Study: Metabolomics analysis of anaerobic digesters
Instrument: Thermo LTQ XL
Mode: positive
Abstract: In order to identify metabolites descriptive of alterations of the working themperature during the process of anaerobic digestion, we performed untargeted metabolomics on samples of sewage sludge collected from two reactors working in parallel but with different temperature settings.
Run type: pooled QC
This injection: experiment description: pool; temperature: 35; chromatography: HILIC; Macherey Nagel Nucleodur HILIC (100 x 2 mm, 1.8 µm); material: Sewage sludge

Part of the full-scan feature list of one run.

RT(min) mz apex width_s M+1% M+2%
23.54 214.084 8.9e3 8 - -
23.56 286.128 1.1e4 8 - -
23.56 286.127 1.0e4 14 - -
23.56 346.163 8.9e3 67 - -
23.57 286.123 1.8e4 12 - -
23.57 288.117 1.4e4 10 - -
23.59 166.113 1.7e4 54 - -
23.62 164.124 1.4e4 12 - -
23.62 164.093 1.2e4 11 - -
23.62 309.099 9.0e3 23 - -
23.65 79.989 2.6e5 13 - -
23.65 60.044 2.5e5 5 2 -
23.66 146.099 1.3e4 45 - -
23.68 74.096 2.1e5 5 - -
23.68 164.104 3.3e4 6 - -
23.69 164.140 1.9e4 13 - -
23.69 146.093 1.7e4 20 - -
23.69 370.295 9.4e3 50 - -
23.74 176.139 1.8e4 39 - -
23.78 60.044 2.9e5 6 - -
23.78 79.989 2.4e5 7 - -
23.78 325.072 2.2e4 9 - -
23.78 81.987 1.2e4 15 - -
23.80 146.094 1.8e4 21 - -
23.80 289.113 9.9e3 25 - -
23.81 326.067 2.1e4 57 - -
23.83 286.106 3.1e4 13 - -
23.84 178.125 2.1e4 24 - -
23.84 59.059 1.7e4 9 - -
23.86 74.096 2.3e5 4 - -
23.87 60.044 3.0e5 6 - -
23.87 64.015 1.6e5 7 - -
23.89 79.989 2.6e5 19 - -
23.89 325.072 2.2e4 15 - -
23.89 268.098 1.2e4 15 - -
23.91 74.096 2.3e5 9 - -
23.91 192.141 4.1e4 35 18 -
23.91 164.140 1.2e4 6 - -
23.91 112.895 1.2e4 39 - -
23.91 309.098 9.7e3 5 - -
23.92 288.117 1.7e4 24 - -
23.92 286.125 9.7e3 8 - -
23.94 326.067 1.9e4 22 - -
23.95 164.117 3.1e4 15 - -
23.97 164.106 7.5e4 17 - -
23.98 344.167 9.7e4 117 - -
23.98 118.086 7.7e4 109 - -
23.98 101.071 2.2e4 15 - -
24.00 164.126 1.1e4 11 - -
24.01 88.075 2.5e5 15 - -
24.01 286.122 1.8e4 21 - -
24.01 153.090 1.2e4 41 - -
24.06 164.124 1.2e4 57 - -
24.07 345.170 1.1e4 18 - -
24.07 286.100 8.8e3 20 - -
24.12 82.052 8.3e3 16 - -
24.13 79.989 2.3e5 5 - -
24.13 64.015 1.7e5 12 - -
24.13 81.987 1.3e4 12 - -
24.13 130.157 9.1e3 18 - -
24.18 164.125 9.6e3 12 - -
24.18 286.128 8.2e3 12 - -
24.21 88.075 2.5e5 10 - -
24.21 79.989 2.2e5 6 - -
24.22 64.015 1.8e5 5 - -
24.22 96.921 8.3e3 28 - -
24.24 146.093 1.9e4 9 - -
24.24 81.987 1.2e4 14 - -
24.24 286.125 8.2e3 6 - -
24.26 178.125 2.0e4 31 - -
24.26 95.024 8.9e3 5 - -
24.26 168.068 8.6e3 7 - -
24.27 79.989 2.4e5 7 - -
24.29 286.123 1.4e4 9 - -
24.29 288.117 1.3e4 16 - -
24.29 59.061 9.5e3 5 - -
24.29 83.060 9.0e3 4 - -
24.30 112.896 1.2e4 5 - -
24.32 325.073 2.2e4 16 - -
24.33 164.116 2.5e4 17 - -
24.35 79.989 2.3e5 4 - -
24.35 114.091 1.9e4 14 - -
24.35 166.114 1.4e4 24 - -
24.36 60.044 2.7e5 17 - -
24.38 88.075 2.6e5 11 - -
24.41 64.015 1.6e5 15 - -
24.47 79.989 2.5e5 14 - -
24.48 325.072 1.8e4 6 - -
24.50 268.099 1.4e4 19 - -
24.50 193.142 8.4e3 14 - -
24.53 74.096 2.2e5 19 - -
24.53 81.987 1.5e4 24 - -
24.55 60.044 2.5e5 7 - -
24.56 164.106 4.6e4 7 - -
24.56 268.103 2.0e4 35 - -
24.58 286.107 2.0e4 18 - -
24.58 286.122 1.9e4 22 - -
24.59 164.116 2.5e4 16 - -
24.62 326.067 2.0e4 30 - -
24.62 146.093 1.7e4 7 - -
24.64 268.096 1.5e4 19 - -
24.65 164.121 8.8e3 33 - -
24.67 88.075 2.9e5 12 - -
24.67 60.044 2.5e5 6 - -
24.67 64.015 1.8e5 6 - -
24.67 166.106 1.1e5 14 - -
24.67 325.073 2.0e4 13 - -
24.67 286.108 1.5e4 9 - -
24.68 117.113 1.4e4 31 - -
24.68 79.029 8.4e3 11 - -
24.73 164.107 4.0e4 9 - -
24.73 59.061 8.5e3 11 - -
24.75 60.044 2.3e5 4 - -
24.76 79.989 2.8e5 7 2 -
24.76 88.075 2.8e5 6 2 -
24.76 146.094 1.2e4 5 - -
24.78 64.015 2.1e5 9 - -
24.84 64.015 2.8e5 4 - -
24.87 268.097 2.0e4 9 - -
24.90 79.989 3.5e5 8 - -
24.90 60.044 2.2e5 9 - -
24.92 88.075 3.1e5 9 - -
24.92 64.015 2.8e5 6 - -
24.93 74.096 1.7e5 7 - -
